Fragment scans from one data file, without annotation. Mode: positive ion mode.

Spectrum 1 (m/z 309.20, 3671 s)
241.1275 (497), 242.1415 (93), 249.1239 (480), 250.1289 (102), 255.1596 (493), 256.1519 (105), 267.1573 (479), 268.1611 (98), 281.2000 (999), 282.1844 (239), 309.2000 (146)
